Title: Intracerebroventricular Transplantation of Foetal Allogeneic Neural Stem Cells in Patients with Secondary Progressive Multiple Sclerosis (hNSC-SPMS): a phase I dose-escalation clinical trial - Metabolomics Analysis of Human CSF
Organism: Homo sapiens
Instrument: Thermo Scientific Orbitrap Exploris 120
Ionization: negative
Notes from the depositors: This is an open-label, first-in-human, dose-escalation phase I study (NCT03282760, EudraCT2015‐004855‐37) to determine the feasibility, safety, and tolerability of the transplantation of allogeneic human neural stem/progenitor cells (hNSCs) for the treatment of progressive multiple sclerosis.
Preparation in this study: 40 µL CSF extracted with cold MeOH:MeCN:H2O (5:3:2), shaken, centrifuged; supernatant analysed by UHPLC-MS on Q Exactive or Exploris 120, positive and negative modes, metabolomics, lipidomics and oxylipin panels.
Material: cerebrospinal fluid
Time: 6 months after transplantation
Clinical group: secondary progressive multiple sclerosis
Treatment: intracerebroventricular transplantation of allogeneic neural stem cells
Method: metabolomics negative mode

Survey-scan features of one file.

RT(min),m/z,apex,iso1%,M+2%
2.58,299.0264,2.7e6,-,-
2.58,91.0222,2.2e6,-,-
2.58,725.0871,1.9e6,39,61
2.58,243.0532,1.9e6,-,-
2.58,241.0392,1.6e6,-,-
2.59,523.0620,6.4e6,43,26
2.59,649.0889,2.1e6,53,86
2.59,509.3619,2.1e6,35,48
2.59,213.1861,1.5e6,-,-
2.60,361.2595,2.3e7,22,2
2.60,337.2152,6.1e6,19,33
2.60,347.2439,2.3e6,23,-
2.62,447.0641,3.7e6,-,-
2.62,371.0659,4.3e6,-,-
2.63,463.0590,4.8e6,30,21
2.63,523.0621,4.0e6,45,25
2.63,782.1135,2.6e6,-,-
2.63,803.1603,2.2e6,62,45
2.63,589.0858,2.2e6,38,60
2.63,521.0828,1.9e6,39,52
2.63,649.0890,1.8e6,56,66
2.64,599.0603,2.3e6,47,34
2.64,695.3119,1.7e6,41,9
2.64,743.1392,1.4e7,66,47
2.64,779.1158,6.6e6,64,78
2.64,783.1110,1.7e6,39,20
2.64,806.1348,1.7e6,-,-
2.64,573.0908,1.5e6,-,-
2.65,239.2016,1.8e6,12,-
2.67,599.0603,2.9e6,47,32
2.67,387.0609,2.1e6,24,21
2.68,671.0997,2.1e7,57,37
2.68,707.0765,5.3e6,56,75
2.68,734.0954,2.3e6,62,31
2.68,155.0018,2.7e6,-,-
2.69,311.0992,1.0e8,2,14
2.69,116.9285,8.3e7,-,-
2.69,371.1202,7.7e7,19,13
2.69,389.3092,4.2e7,21,3
2.69,312.0984,1.6e7,12,10
2.69,533.1556,1.1e7,38,24
2.69,117.9287,9.4e6,-,-
2.69,461.1161,6.6e6,32,20
2.69,141.0169,5.4e6,5,-
2.69,375.2936,5.2e6,20,4
2.69,114.9341,4.3e6,-,-
2.69,357.1046,3.6e6,16,12
2.69,365.2647,3.3e6,20,42
2.69,118.9269,2.3e6,4,-
2.69,347.0758,1.9e6,-,-
2.69,239.0776,1.8e6,6,7
2.69,623.2057,1.7e6,51,32
2.70,299.0265,4.8e6,4,11
2.71,671.0997,1.5e7,55,40
2.71,707.0765,6.8e6,58,72
2.71,734.0958,2.0e6,54,42
2.71,731.1209,1.8e6,51,38
2.73,227.2016,8.2e6,16,-
2.73,375.2753,1.9e6,22,-
2.74,869.1651,3.9e6,79,97
2.74,833.1894,1.5e6,76,-
2.75,371.0659,5.0e6,-,-
2.75,299.0264,3.8e6,-,-
2.75,519.1036,1.4e6,-,-
2.76,165.0409,1.2e7,4,7
2.76,297.0472,3.2e6,4,13
2.76,91.0220,3.1e6,3,-
2.76,314.0775,2.8e6,14,9
2.76,597.0811,1.7e6,52,35
2.76,633.0575,1.5e6,45,57
2.77,239.0596,4.3e7,6,10
2.77,223.0283,1.7e7,5,10
2.77,313.0785,1.7e7,4,14
2.77,581.1040,1.2e7,43,25
2.77,240.0593,7.0e6,-,-
2.77,557.0595,6.9e6,41,53
2.77,867.1866,4.1e6,-,-
2.77,869.1859,2.9e6,43,-
2.77,224.0279,2.6e6,-,-
2.77,567.0883,2.3e6,45,26
2.77,584.0784,1.5e6,48,28
2.77,112.9856,1.6e6,-,-
2.78,447.0640,2.8e7,30,20
2.78,573.0908,1.1e7,44,56
2.78,375.0245,3.2e6,-,-
2.78,600.1099,2.9e6,47,33
2.78,537.1141,2.8e6,41,23
2.78,461.1159,3.5e8,42,21
2.78,521.1371,1.0e8,38,21
2.78,504.1217,4.7e6,37,-
2.78,445.0845,1.5e6,27,-
2.78,543.1190,1.4e6,45,-
2.79,507.1215,5.5e7,34,19
2.79,501.0860,2.2e7,26,7
2.79,389.0765,5.6e6,21,18
2.79,815.1787,2.4e6,62,48
2.79,923.2393,7.9e7,84,69
2.80,497.0926,2.6e8,41,57
2.80,524.1118,4.6e7,34,21
2.80,465.1093,5.4e6,-,-
